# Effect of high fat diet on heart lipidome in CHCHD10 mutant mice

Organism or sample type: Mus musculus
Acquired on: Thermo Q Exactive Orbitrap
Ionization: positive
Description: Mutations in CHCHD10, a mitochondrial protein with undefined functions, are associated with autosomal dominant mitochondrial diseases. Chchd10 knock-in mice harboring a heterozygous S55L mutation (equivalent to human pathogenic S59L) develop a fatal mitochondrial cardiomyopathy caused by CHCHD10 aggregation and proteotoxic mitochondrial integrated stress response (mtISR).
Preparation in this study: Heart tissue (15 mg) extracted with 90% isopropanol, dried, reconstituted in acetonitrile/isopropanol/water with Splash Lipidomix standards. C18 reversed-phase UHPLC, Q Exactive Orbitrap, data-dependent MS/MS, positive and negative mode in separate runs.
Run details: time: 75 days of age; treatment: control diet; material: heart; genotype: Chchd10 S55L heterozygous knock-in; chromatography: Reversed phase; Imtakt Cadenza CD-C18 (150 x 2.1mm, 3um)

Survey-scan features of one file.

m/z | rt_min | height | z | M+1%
613.518 | 15.60 | 2.3e6 | 1 | 44
895.529 | 15.60 | 1.7e6 | 1 | 55
873.545 | 15.60 | 1.5e6 | - | -
576.466 | 15.60 | 1.1e6 | 1 | 38
632.527 | 15.60 | 9.6e5 | 1 | 43
569.363 | 15.60 | 6.7e5 | - | -
917.509 | 15.60 | 3.6e5 | 1 | 47
911.500 | 15.60 | 3.4e5 | - | -
619.515 | 15.60 | 2.9e5 | - | -
751.510 | 15.60 | 1.9e5 | - | -
790.558 | 15.61 | 2.5e6 | 1 | 49
795.511 | 15.61 | 1.8e6 | 1 | 50
728.603 | 15.61 | 4.0e5 | 1 | 57
750.535 | 15.61 | 2.8e5 | - | -
710.592 | 15.61 | 2.1e5 | 1 | 46
569.384 | 15.63 | 5.6e5 | 1 | 43
585.358 | 15.63 | 3.4e5 | 1 | 41
389.345 | 15.63 | 2.2e5 | - | -
750.505 | 15.63 | 2.0e5 | - | -
794.566 | 15.65 | 2.5e6 | 1 | 52
814.536 | 15.65 | 1.3e6 | 1 | 54
788.557 | 15.65 | 1.2e6 | 1 | 52
773.532 | 15.65 | 8.1e5 | 1 | 47
604.497 | 15.65 | 2.8e5 | - | -
811.479 | 15.65 | 2.7e5 | 1 | 62
392.287 | 15.65 | 2.0e5 | - | -
838.574 | 15.65 | 1.9e5 | - | -
1181.750 | 15.67 | 2.9e6 | 1 | 61
816.588 | 15.67 | 2.7e6 | 1 | 55
810.529 | 15.67 | 1.2e6 | 1 | 54
564.428 | 15.67 | 1.1e6 | 1 | 35
592.460 | 15.67 | 3.7e5 | 1 | 44
817.494 | 15.67 | 3.4e5 | 1 | 52
516.425 | 15.67 | 2.5e5 | - | -
393.297 | 15.67 | 2.1e5 | - | -
916.589 | 15.69 | 3.5e5 | 1 | 60
758.472 | 15.69 | 3.4e5 | 1 | 40
573.488 | 15.69 | 2.3e5 | - | -
526.431 | 15.69 | 1.8e5 | - | -
786.500 | 15.71 | 3.5e6 | 1 | 48
736.487 | 15.71 | 1.9e6 | 1 | 42
799.518 | 15.71 | 1.1e6 | 1 | 45
752.463 | 15.71 | 4.6e5 | 1 | 49
921.546 | 15.71 | 2.4e5 | - | -
754.550 | 15.73 | 1.7e6 | - | -
740.558 | 15.73 | 1.5e6 | - | -
802.477 | 15.73 | 1.1e6 | 1 | 47
880.581 | 15.73 | 9.1e5 | 1 | 49
793.507 | 15.73 | 8.1e5 | - | -
808.482 | 15.73 | 5.1e5 | 1 | 62
815.484 | 15.73 | 1.9e5 | - | -
756.625 | 15.75 | 5.3e5 | - | -
639.534 | 15.75 | 2.9e5 | 1 | 54
623.502 | 15.75 | 2.7e5 | 1 | 43
768.492 | 15.75 | 2.1e5 | - | -
1121.995 | 15.75 | 2.0e5 | - | -
813.500 | 15.77 | 1.3e6 | 1 | 35
794.506 | 15.77 | 1.1e6 | - | -
746.512 | 15.77 | 9.7e5 | - | -
820.605 | 15.77 | 5.6e5 | 1 | 51
429.372 | 15.77 | 3.7e5 | - | -
800.580 | 15.77 | 2.1e5 | 1 | 50
714.538 | 15.77 | 2.0e5 | - | -
819.510 | 15.79 | 1.1e6 | - | -
756.497 | 15.79 | 3.5e5 | - | -
814.605 | 15.79 | 2.4e5 | - | -
756.463 | 15.79 | 1.9e5 | - | -
786.601 | 15.81 | 5.7e5 | 1 | 62
788.612 | 15.81 | 3.4e5 | - | -
876.667 | 15.81 | 3.2e5 | 1 | 67
858.527 | 15.81 | 2.9e5 | - | -
536.165 | 15.81 | 2.0e5 | - | -
832.502 | 15.83 | 7.8e5 | 1 | 53
767.535 | 15.83 | 7.5e5 | - | -
776.523 | 15.83 | 7.1e5 | - | -
832.518 | 15.83 | 7.0e5 | - | -
745.582 | 15.83 | 4.5e5 | - | -
611.539 | 15.83 | 2.4e5 | - | -
790.535 | 15.85 | 2.6e6 | 1 | 45
734.575 | 15.85 | 2.8e5 | 1 | 53
922.550 | 15.85 | 2.7e5 | - | -
662.946 | 15.85 | 2.5e5 | - | -
812.516 | 15.87 | 4.1e5 | - | -
838.549 | 15.87 | 3.0e5 | - | -
732.544 | 15.87 | 2.3e5 | - | -
766.572 | 15.89 | 1.9e6 | 1 | 51
760.485 | 15.89 | 1.1e6 | 1 | 28
939.542 | 15.89 | 7.0e5 | - | -
754.616 | 15.89 | 4.9e5 | 1 | 45
866.629 | 15.89 | 2.3e5 | - | -
769.554 | 15.91 | 7.2e5 | - | -
429.088 | 15.93 | 4.0e5 | - | -
913.525 | 15.95 | 2.7e6 | 1 | 50
829.054 | 15.95 | 2.0e6 | 1 | 48
422.761 | 15.95 | 7.6e5 | - | -
850.607 | 15.95 | 6.7e5 | - | -
886.507 | 15.95 | 6.3e5 | - | -
929.500 | 15.95 | 5.2e5 | - | -
813.544 | 15.95 | 3.5e5 | - | -
896.533 | 15.97 | 1.8e6 | 1 | 45
806.423 | 15.97 | 1.4e6 | - | -
462.146 | 15.97 | 1.3e6 | 1 | 42
445.119 | 15.97 | 1.2e6 | 1 | 46
864.619 | 15.98 | 1.2e6 | 1 | 68
890.523 | 15.98 | 7.7e5 | 1 | 59
589.519 | 15.98 | 7.1e5 | 1 | 28
866.573 | 15.98 | 7.0e5 | - | -
817.558 | 16.00 | 1.9e6 | 2 | 55
961.672 | 16.00 | 8.9e5 | 1 | 81
825.539 | 16.00 | 8.4e5 | 2 | 80
786.530 | 16.00 | 7.8e5 | - | -
790.574 | 16.04 | 3.0e6 | 1 | 48
806.691 | 16.04 | 2.0e6 | - | -
569.540 | 16.06 | 2.3e6 | - | -
780.516 | 16.06 | 7.4e5 | - | -
750.561 | 16.06 | 5.9e5 | - | -
861.544 | 16.10 | 1.9e6 | 1 | 63
814.536 | 16.10 | 8.3e5 | 1 | 43
644.509 | 16.10 | 5.2e5 | - | -
787.619 | 16.10 | 4.0e5 | - | -
368.351 | 16.10 | 1.8e5 | - | -
601.518 | 16.12 | 3.5e6 | 1 | 50
878.574 | 16.12 | 3.2e6 | 1 | 46
340.357 | 16.12 | 5.2e5 | - | -
911.561 | 16.14 | 3.4e6 | 1 | 52
883.531 | 16.14 | 1.4e6 | 1 | 58
480.549 | 16.14 | 7.7e5 | - | -
924.268 | 16.14 | 6.9e5 | 1 | 89
816.589 | 16.14 | 6.5e5 | - | -
776.548 | 16.14 | 3.9e5 | - | -
747.513 | 16.14 | 3.3e5 | - | -
719.570 | 16.14 | 2.8e5 | - | -
933.544 | 16.16 | 3.0e6 | 1 | 60
870.537 | 16.16 | 2.4e6 | 1 | 45
748.524 | 16.16 | 3.1e5 | - | -
890.576 | 16.16 | 3.0e5 | - | -
1121.994 | 16.16 | 2.9e5 | - | -
788.615 | 16.16 | 2.6e5 | - | -
778.478 | 16.18 | 1.2e6 | 1 | 45
599.503 | 16.18 | 7.7e5 | 1 | 56
949.512 | 16.18 | 5.3e5 | 1 | 58
338.341 | 16.18 | 3.1e5 | - | -
758.222 | 16.18 | 1.9e5 | - | -
784.486 | 16.20 | 8.5e5 | 1 | 44
939.541 | 16.20 | 6.7e5 | - | -
955.525 | 16.20 | 4.9e5 | 1 | 48
902.571 | 16.20 | 3.4e5 | 1 | 56
662.945 | 16.20 | 3.4e5 | - | -
923.582 | 16.20 | 3.2e5 | - | -
767.534 | 16.20 | 3.0e5 | - | -
481.553 | 16.20 | 2.1e5 | - | -
341.304 | 16.20 | 1.9e5 | - | -
888.567 | 16.22 | 1.1e6 | 1 | 43
716.559 | 16.22 | 7.6e5 | 1 | 52
776.581 | 16.22 | 7.4e5 | 1 | 45
931.526 | 16.22 | 3.0e5 | - | -
429.372 | 16.22 | 2.8e5 | - | -
891.638 | 16.22 | 2.5e5 | - | -
926.519 | 16.22 | 2.4e5 | - | -
802.594 | 16.22 | 2.4e5 | - | -
883.602 | 16.22 | 2.2e5 | - | -
754.616 | 16.22 | 2.0e5 | - | -
866.628 | 16.22 | 2.0e5 | - | -
816.489 | 16.24 | 5.0e5 | 1 | 64
696.494 | 16.24 | 4.4e5 | 1 | 41
787.504 | 16.24 | 3.3e5 | - | -
779.538 | 16.24 | 2.7e5 | - | -
536.165 | 16.24 | 2.2e5 | - | -
889.525 | 16.24 | 2.1e5 | - | -
794.509 | 16.26 | 3.9e6 | 1 | 53
904.589 | 16.26 | 3.8e6 | 1 | 51
714.506 | 16.26 | 3.6e6 | 1 | 40
627.534 | 16.26 | 3.3e6 | 1 | 41
909.545 | 16.26 | 2.0e6 | 1 | 55
810.480 | 16.26 | 7.2e5 | 1 | 50
736.487 | 16.26 | 7.0e5 | - | -
922.582 | 16.26 | 5.2e5 | - | -
881.582 | 16.26 | 3.6e5 | - | -
392.287 | 16.26 | 2.9e5 | - | -
625.517 | 16.26 | 2.2e5 | - | -
658.525 | 16.27 | 2.4e6 | 1 | 43
778.573 | 16.27 | 1.7e6 | 1 | 58
887.562 | 16.27 | 1.6e6 | - | -
841.557 | 16.27 | 6.0e5 | - | -
882.596 | 16.27 | 4.3e5 | - | -
663.479 | 16.27 | 4.2e5 | 1 | 45
686.557 | 16.27 | 3.4e5 | 1 | 50
814.571 | 16.27 | 3.1e5 | - | -
481.472 | 16.27 | 2.3e5 | - | -
445.367 | 16.27 | 2.3e5 | - | -
485.506 | 16.27 | 2.2e5 | - | -
794.567 | 16.29 | 2.5e6 | 1 | 59
884.610 | 16.29 | 1.4e6 | 1 | 57
553.388 | 16.29 | 3.4e5 | - | -
925.518 | 16.29 | 3.4e5 | - | -
679.453 | 16.29 | 2.3e5 | - | -
744.494 | 16.31 | 1.5e6 | 1 | 37
862.622 | 16.31 | 7.0e5 | 1 | 60
813.495 | 16.31 | 5.5e5 | - | -
737.491 | 16.31 | 2.9e5 | - | -
803.496 | 16.31 | 1.9e5 | - | -
810.534 | 16.33 | 1.2e6 | 1 | 53
522.597 | 16.35 | 1.4e6 | 1 | 39
726.058 | 16.35 | 1.3e6 | - | -
722.547 | 16.35 | 6.9e5 | 2 | 64
1076.840 | 16.35 | 6.9e5 | 2 | 124
912.638 | 16.35 | 6.2e5 | 1 | 62
526.430 | 16.35 | 2.3e5 | - | -
787.527 | 16.37 | 6.1e5 | - | -
786.597 | 16.37 | 6.1e5 | - | -
730.030 | 16.37 | 3.9e5 | - | -
764.591 | 16.37 | 2.2e5 | - | -
818.605 | 16.39 | 7.7e5 | 1 | 50
685.566 | 16.39 | 4.4e5 | - | -
804.588 | 16.39 | 4.4e5 | - | -
1154.312 | 16.39 | 4.1e5 | - | -
1163.300 | 16.39 | 3.3e5 | - | -
752.520 | 16.41 | 9.5e5 | 1 | 34
881.508 | 16.41 | 7.4e5 | - | -
789.533 | 16.41 | 5.8e5 | - | -
802.487 | 16.41 | 5.6e5 | - | -
812.542 | 16.43 | 8.3e5 | 1 | 61
896.476 | 16.43 | 4.2e5 | - | -
874.495 | 16.45 | 2.4e6 | 1 | 52
721.584 | 16.45 | 7.9e5 | - | -
796.583 | 16.47 | 3.4e6 | 1 | 48
880.506 | 16.47 | 1.4e6 | - | -
862.557 | 16.47 | 9.3e5 | - | -
722.510 | 16.47 | 5.8e5 | - | -
752.555 | 16.49 | 1.1e6 | - | -
937.669 | 16.49 | 7.0e5 | 1 | 67
837.462 | 16.49 | 6.4e5 | - | -
746.512 | 16.51 | 1.8e6 | 1 | 48
740.557 | 16.51 | 1.8e6 | - | -
774.541 | 16.51 | 1.5e6 | 1 | 47
776.602 | 16.51 | 9.3e5 | - | -
840.621 | 16.51 | 6.8e5 | - | -
855.575 | 16.53 | 2.2e6 | 1 | 46
770.508 | 16.53 | 1.0e6 | - | -
866.623 | 16.56 | 8.3e5 | - | -
741.559 | 16.56 | 7.9e5 | - | -
782.707 | 16.58 | 2.2e6 | - | -
599.502 | 16.62 | 1.0e6 | - | -
850.559 | 16.64 | 2.5e6 | 1 | 45
911.551 | 16.66 | 2.7e6 | - | -
584.327 | 16.66 | 1.0e6 | - | -
757.557 | 16.66 | 9.0e5 | - | -
778.573 | 16.66 | 5.0e5 | - | -
772.576 | 16.66 | 4.6e5 | - | -
341.304 | 16.68 | 3.8e6 | 1 | 28
863.562 | 16.68 | 3.0e6 | 1 | 70
988.683 | 16.68 | 2.7e6 | 1 | 57
768.588 | 16.68 | 1.5e6 | - | -
603.291 | 16.68 | 1.3e6 | - | -
646.547 | 16.68 | 1.2e6 | - | -
974.667 | 16.70 | 1.4e6 | - | -
583.323 | 16.72 | 1.7e6 | - | -
869.552 | 16.72 | 1.1e6 | - | -
605.541 | 16.72 | 9.8e5 | - | -
653.549 | 16.74 | 3.3e6 | - | -
925.516 | 16.74 | 3.3e6 | 1 | 46
645.544 | 16.74 | 2.5e6 | - | -
734.511 | 16.74 | 2.2e6 | - | -
797.588 | 16.77 | 7.5e5 | - | -
755.605 | 16.77 | 6.3e5 | - | -
741.558 | 16.77 | 5.8e5 | - | -
830.565 | 16.79 | 3.9e6 | 1 | 58
876.571 | 16.79 | 1.9e6 | 1 | 56
913.579 | 16.79 | 1.9e6 | 1 | 54
654.552 | 16.79 | 1.8e6 | - | -
865.642 | 16.79 | 1.3e6 | 1 | 73
802.473 | 16.79 | 1.3e6 | - | -
884.616 | 16.79 | 1.1e6 | - | -
844.567 | 16.79 | 8.2e5 | - | -
898.579 | 16.81 | 1.4e6 | 1 | 28
532.411 | 16.81 | 8.1e5 | - | -
728.521 | 16.83 | 1.2e6 | - | -
816.552 | 16.83 | 1.0e6 | - | -
742.575 | 16.85 | 3.9e6 | 1 | 36
649.518 | 16.91 | 3.7e6 | 1 | 66
762.526 | 16.91 | 2.0e6 | - | -
729.527 | 16.91 | 1.1e6 | - | -
885.546 | 16.97 | 2.3e6 | - | -
551.502 | 17.02 | 1.7e6 | - | -
722.511 | 17.06 | 2.4e6 | 1 | 65
846.598 | 17.08 | 2.5e6 | 1 | 60
815.548 | 17.08 | 2.3e6 | - | -
700.232 | 17.12 | 1.6e6 | - | -
771.514 | 17.14 | 2.7e6 | - | -
701.234 | 17.14 | 1.2e6 | - | -
580.527 | 17.14 | 9.5e5 | - | -
826.561 | 17.18 | 1.6e6 | - | -
770.565 | 17.18 | 1.3e6 | - | -
372.318 | 17.20 | 1.0e6 | - | -
772.516 | 17.20 | 1.0e6 | - | -
742.574 | 17.20 | 8.4e5 | - | -
886.549 | 17.20 | 6.4e5 | - | -
909.544 | 17.21 | 1.1e6 | - | -
804.549 | 17.21 | 1.1e6 | - | -
641.303 | 17.21 | 9.4e5 | - | -
743.579 | 17.21 | 7.4e5 | - | -
727.573 | 17.23 | 1.7e6 | - | -
842.639 | 17.25 | 1.1e6 | - | -
832.582 | 17.27 | 3.6e6 | 1 | 53
672.541 | 17.27 | 2.8e6 | 1 | 38
856.582 | 17.27 | 1.0e6 | - | -
734.562 | 17.27 | 8.2e5 | - | -
814.569 | 17.29 | 2.6e6 | 1 | 48
724.529 | 17.29 | 2.2e6 | 1 | 54
779.480 | 17.29 | 1.2e6 | - | -
698.511 | 17.29 | 1.1e6 | - | -
710.512 | 17.29 | 9.0e5 | - | -
741.594 | 17.29 | 8.7e5 | - | -
820.546 | 17.29 | 7.5e5 | - | -
690.542 | 17.31 | 2.3e6 | - | -
778.475 | 17.31 | 1.4e6 | - | -
599.479 | 17.33 | 9.7e5 | - | -
778.572 | 17.33 | 5.3e5 | - | -
810.523 | 17.35 | 1.8e6 | - | -
682.560 | 17.35 | 1.3e6 | - | -
846.540 | 17.35 | 1.2e6 | - | -
700.571 | 17.37 | 2.7e6 | 1 | 52
499.520 | 17.37 | 1.3e6 | - | -
691.544 | 17.37 | 1.2e6 | - | -
778.536 | 17.39 | 3.0e6 | - | -
804.491 | 17.39 | 1.1e6 | 1 | 74
789.600 | 17.39 | 5.9e5 | - | -
913.578 | 17.41 | 3.2e6 | 1 | 71
851.562 | 17.41 | 3.0e6 | - | -
867.656 | 17.41 | 1.4e6 | - | -
731.606 | 17.41 | 3.9e5 | - | -
784.466 | 17.43 | 1.4e6 | - | -
749.616 | 17.43 | 1.3e6 | - | -
651.532 | 17.43 | 8.1e5 | - | -
751.601 | 17.44 | 1.5e6 | - | -
817.556 | 17.44 | 5.5e5 | - | -
732.607 | 17.44 | 3.2e5 | - | -
785.511 | 17.46 | 3.7e6 | - | -
850.558 | 17.46 | 3.4e6 | - | -
753.556 | 17.46 | 1.6e6 | - | -
647.559 | 17.46 | 3.3e5 | - | -
785.527 | 17.48 | 2.0e6 | - | -
814.612 | 17.48 | 9.7e5 | - | -
848.559 | 17.48 | 5.2e5 | - | -
341.305 | 17.48 | 3.9e5 | - | -
775.594 | 17.50 | 3.8e6 | 1 | 41
927.531 | 17.50 | 1.1e6 | - | -
688.564 | 17.50 | 6.9e5 | - | -
846.597 | 17.50 | 5.9e5 | - | -
1191.771 | 17.52 | 9.7e5 | - | -
770.564 | 17.54 | 1.5e6 | 1 | 53
594.582 | 17.54 | 3.4e5 | - | -
818.566 | 17.56 | 1.5e6 | 1 | 53
742.574 | 17.56 | 1.4e6 | 1 | 34
792.665 | 17.56 | 1.2e6 | - | -
918.686 | 17.56 | 1.1e6 | - | -
576.570 | 17.56 | 1.0e6 | - | -
429.373 | 17.56 | 7.0e5 | - | -
804.588 | 17.58 | 4.1e6 | 1 | 52
762.544 | 17.58 | 3.1e5 | - | -
754.477 | 17.60 | 2.1e6 | 1 | 39
803.625 | 17.60 | 6.8e5 | - | -
918.606 | 17.62 | 3.0e6 | 1 | 48
641.550 | 17.62 | 2.3e6 | 1 | 49
817.643 | 17.62 | 1.9e6 | 1 | 48
780.588 | 17.62 | 9.2e5 | - | -
882.586 | 17.62 | 7.0e5 | - | -
494.566 | 17.62 | 6.4e5 | - | -
586.438 | 17.62 | 6.0e5 | - | -
901.580 | 17.64 | 1.1e6 | - | -
756.551 | 17.66 | 5.6e5 | - | -
886.629 | 17.67 | 2.3e6 | 1 | 70
749.440 | 17.67 | 8.3e5 | - | -
536.504 | 17.69 | 3.3e6 | 1 | 45
849.647 | 17.69 | 2.7e6 | 1 | 71
786.483 | 17.69 | 2.5e6 | 1 | 57
385.273 | 17.69 | 1.6e6 | 1 | 40
364.261 | 17.69 | 9.2e5 | - | -
576.487 | 17.69 | 4.1e5 | - | -
508.282 | 17.71 | 1.8e6 | 1 | 36
747.601 | 17.73 | 3.3e6 | - | -
804.552 | 17.73 | 2.0e6 | 1 | 51
860.542 | 17.73 | 1.5e6 | 1 | 66
780.492 | 17.73 | 1.5e6 | 1 | 42
807.636 | 17.73 | 1.3e6 | - | -
654.553 | 17.73 | 8.5e5 | - | -
390.277 | 17.73 | 5.6e5 | - | -
633.523 | 17.75 | 1.7e6 | 1 | 54
843.658 | 17.75 | 1.6e6 | 1 | 55
526.293 | 17.75 | 1.4e6 | - | -
875.661 | 17.75 | 1.2e6 | 1 | 52
388.342 | 17.75 | 8.3e5 | - | -
496.545 | 17.75 | 5.4e5 | - | -
920.600 | 17.77 | 2.0e6 | 1 | 73
812.500 | 17.79 | 2.0e6 | 1 | 44
391.284 | 17.79 | 1.1e6 | - | -
780.632 | 17.79 | 1.0e6 | 1 | 60
531.407 | 17.81 | 2.3e6 | 1 | 42
795.574 | 17.85 | 3.4e6 | - | -
764.555 | 17.85 | 1.9e6 | 1 | 45
